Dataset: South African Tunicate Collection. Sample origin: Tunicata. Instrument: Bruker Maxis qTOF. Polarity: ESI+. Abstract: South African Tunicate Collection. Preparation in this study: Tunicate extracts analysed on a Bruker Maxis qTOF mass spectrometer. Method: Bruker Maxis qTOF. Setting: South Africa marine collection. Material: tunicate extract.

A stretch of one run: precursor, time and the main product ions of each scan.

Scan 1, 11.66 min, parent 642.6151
ProductMz:
642.615,211.060,535.331,364.353,474.294,137.059,363.181,405.191,213.070,587.428,165.057,107.053,341.189,260.971
RA:
999,590,578,561,561,500,483,384,355,351,347,305,289,285

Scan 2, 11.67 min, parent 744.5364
ProductMz:
744.542,251.093,269.105,684.519,233.083,687.483,308.151,742.526,572.396,632.418,575.357,685.529,223.099,635.378
RA:
999,519,376,220,192,188,178,178,131,123,118,94,72,70

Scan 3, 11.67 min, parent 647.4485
ProductMz:
647.451,211.061,535.330,363.179,423.199,475.305,536.328,587.429,474.306,193.053,165.055,645.495,476.303,588.423
RA:
999,134,127,117,109,106,57,50,44,43,40,40,40,39

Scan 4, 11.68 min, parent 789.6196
ProductMz:
789.620,787.579,206.148,786.625,128.107,186.134,786.476,184.077,262.139,785.584,787.522
RA:
999,220,98,97,91,84,82,72,66,54,53

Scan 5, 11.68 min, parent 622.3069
ProductMz:
620.309,622.308,354.013,356.011,311.298,620.428,211.056,355.020,620.596,207.973,607.026,358.028,356.050,357.012
RA:
999,961,248,154,118,112,111,102,101,74,71,70,63,63

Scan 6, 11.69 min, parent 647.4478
ProductMz:
647.451,475.305,535.327,211.061,363.173,536.327,645.491,337.099,476.301,587.427,477.312,365.186,644.502,365.371
RA:
999,126,117,114,105,93,79,76,60,58,52,46,42,42

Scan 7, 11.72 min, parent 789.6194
ProductMz:
789.621,184.072,785.587,289.975,164.916,309.279,756.496,414.221,783.537,308.184,786.577,507.366,787.469
RA:
999,49,36,28,27,24,24,23,22,20,18,16,16

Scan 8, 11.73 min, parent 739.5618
ProductMz:
575.426,739.558,251.091,576.430,684.515,632.407,308.152,627.430,391.281,306.139,210.083,737.498,553.380,572.393
RA:
999,865,555,416,411,401,342,312,271,269,238,236,228,228

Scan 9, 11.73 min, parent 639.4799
ProductMz:
225.076,467.337,337.204,226.082,197.079,179.070,264.127,364.362,355.212,637.636,208.066,161.061,356.221,133.068
RA:
999,279,227,222,172,170,158,136,132,106,104,102,99,96

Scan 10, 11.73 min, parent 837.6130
ProductMz:
346.165,782.553,318.170,300.158,364.175,670.431,328.159,347.170,783.565,254.156,205.086,272.164,835.556,282.149
RA:
999,570,397,372,329,277,201,194,172,162,132,126,123,112

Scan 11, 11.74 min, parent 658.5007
ProductMz:
225.077,658.502,549.340,601.442,207.066,489.318,656.485,377.193,179.071,437.214,546.377,226.080,602.447,550.341
RA:
999,603,527,370,318,316,299,263,220,214,143,132,127,123

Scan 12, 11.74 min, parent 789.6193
ProductMz:
789.619,184.072,786.577,785.578,787.396,787.563,446.377,679.393,787.669,150.123,225.077,184.103,785.673,786.463
RA:
999,34,25,21,20,20,20,20,18,16,15,14,13,11

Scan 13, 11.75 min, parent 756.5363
ProductMz:
756.537,584.392,320.152,256.132,696.517,321.155,274.143,302.140,644.406,697.518,228.132,246.149,753.607,472.262
RA:
999,274,204,170,153,121,116,103,88,88,83,81,81,79

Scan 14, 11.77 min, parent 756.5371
ProductMz:
756.537,320.150,584.393,644.413,696.514,321.154,697.520,256.133,274.145,292.157,302.140,585.393,284.127,645.412
RA:
999,230,102,98,96,69,65,65,61,59,53,41,41,37

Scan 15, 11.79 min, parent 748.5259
ProductMz:
748.524,320.149,709.379,251.090,711.380,688.506,256.129,269.107,576.388,442.287,575.354,710.391,302.140,554.400
RA:
999,295,289,288,189,164,157,157,153,149,147,139,130,126

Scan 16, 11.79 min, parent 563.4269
ProductMz:
563.425,561.403,256.139,560.541,330.854,142.937,339.165,451.293,493.457,561.856,337.155,310.311,523.293
RA:
999,287,105,96,85,83,82,78,67,55,47,46,44

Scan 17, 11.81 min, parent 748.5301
ProductMz:
748.534,688.510,709.383,711.383,251.090,302.138,320.155,710.382,576.385,463.236,233.083,577.387,689.517,274.144
RA:
999,179,175,155,126,115,111,104,80,74,68,68,68,64

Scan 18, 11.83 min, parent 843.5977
ProductMz:
843.608,346.165,300.161,784.594,347.171,783.586,328.156,785.600,731.479,762.615,364.173,761.607,558.297,305.145
RA:
999,330,206,161,158,146,106,106,102,97,93,88,88,75

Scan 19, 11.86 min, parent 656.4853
ProductMz:
656.486,544.366,225.076,432.237,467.337,546.384,179.074,545.367,489.317,601.453,265.076,437.210,549.341,161.063
RA:
999,619,539,315,307,280,255,232,227,207,202,200,190,160

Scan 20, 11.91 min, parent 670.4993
ProductMz:
670.503,558.376,559.384,446.245,147.091,608.387,177.090,337.246,428.240,334.132,447.255,193.124,429.248,239.099
RA:
999,344,176,151,82,81,67,65,65,62,62,60,55,52

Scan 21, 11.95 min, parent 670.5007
ProductMz:
670.501,558.376,446.252,559.380,447.255,334.128,560.379,428.243,448.258,316.114,429.236,335.131,668.467,295.135
RA:
999,299,177,101,46,42,32,29,21,20,15,14,13,13

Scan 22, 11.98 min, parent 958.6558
ProductMz:
958.654,956.640,349.127,898.634,350.133,388.169,407.183,331.121,424.204,899.652,901.603,842.577,896.580,367.146
RA:
999,315,240,222,133,122,112,110,101,94,90,88,86,85

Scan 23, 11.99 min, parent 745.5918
ProductMz:
745.590,709.378,575.422,309.135,307.193,323.129,263.125,281.147,633.398,634.388,742.558,743.226
RA:
999,277,124,106,101,87,70,61,55,52,50,50

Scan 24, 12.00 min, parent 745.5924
ProductMz:
745.591,575.425,709.374,263.131,278.140,743.569,576.419,633.406,463.300,743.205
RA:
999,142,77,61,61,61,48,45,43,42

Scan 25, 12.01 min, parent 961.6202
ProductMz:
961.619,958.651,959.658,349.127,303.124,367.139,406.187,388.176,902.613,901.598,407.184,257.118,351.133,321.138
RA:
999,998,588,281,267,171,153,151,144,141,127,117,117,113

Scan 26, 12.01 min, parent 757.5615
ProductMz:
757.565,645.450,184.077,431.249,754.590,753.500,673.506,320.151,719.480,274.154,646.449,432.232,489.329,299.063
RA:
999,156,91,91,87,79,74,72,71,64,64,59,55,50

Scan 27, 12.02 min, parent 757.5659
ProductMz:
757.568,515.378,645.439,646.450,432.233,299.058,755.500,355.083,431.255,383.157,647.435,274.145,543.378,754.681
RA:
999,184,154,133,127,111,79,68,64,58,56,49,49,46

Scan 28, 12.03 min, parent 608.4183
ProductMz:
608.420,605.430,606.419,524.281,329.001,605.389
RA:
999,166,124,71,58,35

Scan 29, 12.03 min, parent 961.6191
ProductMz:
961.621,958.660,959.660,349.128,285.110,423.198,901.593,350.131,303.128,899.645,331.115,367.137,304.134,902.604
RA:
999,519,363,208,151,132,116,110,103,85,80,77,64,64

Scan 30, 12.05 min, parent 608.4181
ProductMz:
608.419,606.420,605.417,274.244,164.921,322.290,149.131,503.818,337.122,289.293,605.345
RA:
999,108,89,73,72,72,69,67,50,45,44

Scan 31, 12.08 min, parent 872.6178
ProductMz:
872.624,870.605,323.110,759.507,761.497,815.572,259.097,760.502,316.151,816.563,870.706,305.104,700.475,869.618
RA:
999,445,208,155,131,120,117,108,103,99,93,82,79,79

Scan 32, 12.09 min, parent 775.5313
ProductMz:
775.535,285.098,663.408,267.085,719.478,335.221,605.401,133.063,221.084,589.346,772.585,551.282,717.527,665.416
RA:
999,176,169,164,76,72,60,56,53,52,52,51,50,48

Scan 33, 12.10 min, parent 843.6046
ProductMz:
843.605,732.471,841.668,841.624,783.611,775.544,602.413,761.586,137.137,323.159,601.410,671.441,233.158,731.481
RA:
999,126,115,98,92,89,85,84,75,75,74,72,69,68

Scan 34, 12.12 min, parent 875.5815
ProductMz:
875.586,872.623,323.113,873.625,305.104,815.567,816.580,324.113,259.097,362.159,812.598,703.442,813.620,420.204
RA:
999,509,387,340,231,212,112,97,96,94,81,71,70,64

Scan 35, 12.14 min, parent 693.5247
ProductMz:
693.526,411.266,157.121,353.241,691.492,690.505,184.078,689.504,691.432,622.261,134.098,142.936,474.083,489.312
RA:
999,126,70,69,64,64,62,60,57,51,46,45,45,45

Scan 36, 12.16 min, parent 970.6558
ProductMz:
970.650,418.185,400.170,419.193,372.185,968.693,382.160,913.680,351.115,371.175,798.509,911.648,515.273,423.176
RA:
999,178,170,156,140,92,79,76,72,72,71,71,69,67

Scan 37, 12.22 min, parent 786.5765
ProductMz:
786.581,279.086,677.428,784.578,729.530,678.438,675.462,184.073,417.312,694.112,383.290,673.443,189.084,617.410
RA:
999,349,267,256,228,193,182,171,137,126,124,121,113,113

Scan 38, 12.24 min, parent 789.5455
ProductMz:
789.549,786.580,677.426,787.591,279.086,678.437,565.296,505.271,251.093,235.096,679.430,730.529,280.093,347.222
RA:
999,174,174,132,131,67,55,54,52,45,43,41,40,40

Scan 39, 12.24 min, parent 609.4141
ProductMz:
609.417,164.920,369.214,166.925,607.508,606.468,606.416
RA:
999,35,34,30,30,23,21

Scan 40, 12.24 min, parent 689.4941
ProductMz:
689.496,577.371,687.513,687.450,465.248,686.488,466.262,578.372,686.438,525.280,164.920,685.547,687.002,633.418
RA:
999,231,221,86,79,77,77,76,66,52,45,45,43,38

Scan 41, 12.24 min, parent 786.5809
ProductMz:
786.585,677.422,784.574,279.088,235.096,674.458,678.426,595.410,729.533,297.097,505.274,565.302,549.381,491.225
RA:
999,371,299,256,159,139,135,94,94,87,84,84,83,82

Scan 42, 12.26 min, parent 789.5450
ProductMz:
789.551,786.588,279.089,787.591,677.421,729.522,235.098,617.403,730.529,207.104,251.090,505.282,675.471,618.406
RA:
999,285,156,156,131,116,97,89,67,64,47,44,42,39

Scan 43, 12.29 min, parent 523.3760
ProductMz:
523.379,250.257
RA:
999,66

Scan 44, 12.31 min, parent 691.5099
ProductMz:
691.512,689.497,579.388,467.257,465.246,578.374,577.373,580.388,581.394,355.129,466.246,468.264,353.120,259.082
RA:
999,347,222,129,92,74,65,64,33,29,29,29,26,23

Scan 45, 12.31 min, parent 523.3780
ProductMz:
523.379,522.595,523.273
RA:
999,120,49

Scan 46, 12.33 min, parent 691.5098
ProductMz:
691.511,579.385,689.499,577.367,580.391,465.245,467.265,578.370,241.074,468.264,449.246,581.389,403.238,353.125
RA:
999,232,202,75,59,42,42,33,28,27,25,24,21,21

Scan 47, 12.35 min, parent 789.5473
ProductMz:
789.549,279.088,729.527,786.585,297.098,617.401,730.530,677.423,787.588,280.091,235.097,207.103,618.407,505.277
RA:
999,351,160,107,104,100,76,75,73,62,56,51,48,46

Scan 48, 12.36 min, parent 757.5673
ProductMz:
757.571,645.444,515.387,646.445,431.253,647.455,432.237,403.255,515.307,320.108,319.117,543.373,516.377,562.403
RA:
999,207,111,98,90,72,70,65,59,53,52,47,45,44

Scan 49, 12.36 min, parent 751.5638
ProductMz:
751.568,709.375,711.372,710.386,749.576,437.310,748.753,750.037,696.802,749.475,749.521,645.440,712.382,748.518
RA:
999,394,278,173,106,94,94,84,70,67,67,64,56,56

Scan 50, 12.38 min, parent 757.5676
ProductMz:
757.568,515.381,645.434,431.247,692.492,692.555,646.433,610.462,432.239,433.243,372.848,754.614,753.582,544.371
RA:
999,285,169,131,102,82,79,78,77,74,73,63,53,49

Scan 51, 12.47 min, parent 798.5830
ProductMz:
798.583,686.456,184.076,574.334,796.600,687.468,688.469,690.487,500.265,575.334,795.560,556.325,686.336,462.214
RA:
999,110,87,80,76,59,51,50,45,40,38,36,34,33

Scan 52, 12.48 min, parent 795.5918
ProductMz:
795.593,686.456,791.557,687.453,792.569,184.077,279.085,281.093,233.075,556.306,575.328,574.330,175.114,793.577
RA:
999,682,619,568,409,365,358,354,306,280,269,251,210,210

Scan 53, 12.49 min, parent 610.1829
ProductMz:
355.071,610.185,149.046,285.012,299.063,267.001,356.071,221.085,357.072,281.053,344.978,418.998,240.096,400.989
RA:
999,855,833,668,588,388,386,384,352,340,293,271,269,248

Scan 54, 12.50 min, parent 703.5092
ProductMz:
703.514,591.389,701.571,592.389,480.267,593.384,349.124,479.267,446.975,462.255,133.071,700.554,325.206,297.097
RA:
999,245,240,89,75,58,58,49,43,40,35,33,28,27

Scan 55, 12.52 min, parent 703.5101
ProductMz:
703.514,591.388,479.262,592.391,701.566,593.394,480.266,461.248,367.137,349.129,535.328,636.555,481.295,517.323
RA:
999,303,121,77,44,43,42,25,21,13,11,10,9,9

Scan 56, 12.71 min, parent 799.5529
ProductMz:
136.111,543.373,137.109,543.869,545.371,138.107,544.367,544.875,663.442,331.120,107.072,495.275,543.432,140.107
RA:
999,320,217,206,152,103,92,68,64,61,60,58,55,49

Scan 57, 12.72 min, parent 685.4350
ProductMz:
685.440,665.465
RA:
999,7

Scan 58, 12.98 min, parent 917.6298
ProductMz:
917.631,914.665,351.107,805.504,857.617,854.661,915.685,333.098,481.251,601.386,369.133,861.625,858.607,191.123
RA:
999,216,200,156,129,102,99,88,73,69,66,65,64,63

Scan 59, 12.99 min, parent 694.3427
ProductMz:
653.315,654.320,655.316,656.315,652.187,637.285,657.324,639.289,692.472,691.469,653.741,515.187,694.345,638.299
RA:
999,446,402,138,63,61,54,49,46,41,37,36,35,33

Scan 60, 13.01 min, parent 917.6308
ProductMz:
917.632,351.106,858.624,857.602,914.662,333.101,915.676,305.107,269.082,352.107,449.189,746.492,402.200,163.083
RA:
999,138,122,106,96,81,70,63,55,55,54,50,47,44

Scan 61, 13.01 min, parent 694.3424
ProductMz:
653.317,655.315,654.319,656.312,637.284,576.360,151.154,640.292,639.280,657.315,465.167
RA:
999,707,556,208,129,79,70,61,52,52,47

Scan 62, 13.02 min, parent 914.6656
ProductMz:
857.607,914.664,243.100,912.665,305.094,333.093,351.103,289.096,551.426,806.514,501.311,408.190,352.115,588.404
RA:
999,753,678,678,630,581,424,417,390,376,363,356,308,287

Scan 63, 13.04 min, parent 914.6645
ProductMz:
351.112,914.673,857.618,352.115,391.287,802.541,746.490,805.509,912.660,361.165,137.068,858.612,241.080,407.171
RA:
999,876,863,500,474,474,460,460,441,415,389,376,370,370

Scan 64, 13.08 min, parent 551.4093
ProductMz:
551.409,525.401
RA:
999,79

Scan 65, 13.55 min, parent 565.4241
ProductMz:
565.426,310.314,282.280,142.940,562.411,283.281,563.391
RA:
999,135,107,60,60,53,49

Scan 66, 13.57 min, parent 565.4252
ProductMz:
565.424,563.313,193.122,311.312,310.309,309.324,563.362,562.407,282.283
RA:
999,73,66,61,52,51,51,37,34

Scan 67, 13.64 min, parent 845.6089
ProductMz:
845.615,279.087,733.487,842.653,297.097,785.594,786.592,843.655,235.097,673.475,207.103,298.099,734.492,787.619
RA:
999,191,150,148,121,79,76,74,66,65,63,52,52,45

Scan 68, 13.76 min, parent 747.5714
ProductMz:
747.570,635.450,709.375,636.448,745.577,744.570,743.580,184.075,633.428,505.301,711.377,411.206,258.164,623.244
RA:
999,452,323,264,189,145,114,106,106,88,88,78,75,75

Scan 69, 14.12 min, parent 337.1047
ProductMz:
337.104,335.213,335.179,335.292,334.338,224.124,335.126
RA:
999,116,109,65,61,57,51

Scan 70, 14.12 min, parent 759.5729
ProductMz:
759.575,647.453,535.323,536.331,500.391,648.455,518.304,756.594,757.394,757.572,423.197,284.310,535.136,236.145
RA:
999,132,113,73,70,63,59,53,51,50,49,47,46,38

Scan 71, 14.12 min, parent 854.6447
ProductMz:
854.645,742.523,265.967,743.521,838.224,840.563,631.388,852.678,630.375
RA:
999,144,65,63,60,57,55,48,45

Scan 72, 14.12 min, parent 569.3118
ProductMz:
569.312,129.987,567.292,265.962,362.919,121.065,567.366,294.936,282.276
RA:
999,125,96,75,58,57,57,47,43

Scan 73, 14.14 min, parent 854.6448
ProductMz:
854.643,226.955,742.520,743.514,243.942,630.395,744.534,146.979,130.998,684.413,122.099,500.269,518.272
RA:
999,150,128,121,115,98,78,77,70,66,65,49,49

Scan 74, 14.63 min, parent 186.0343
ProductMz:
145.008,163.018,181.029,102.997,121.006,146.015,144.026,101.018,170.108,116.972,164.032,163.940,153.960,139.017
RA:
999,915,248,241,210,167,121,83,83,66,62,59,58,56
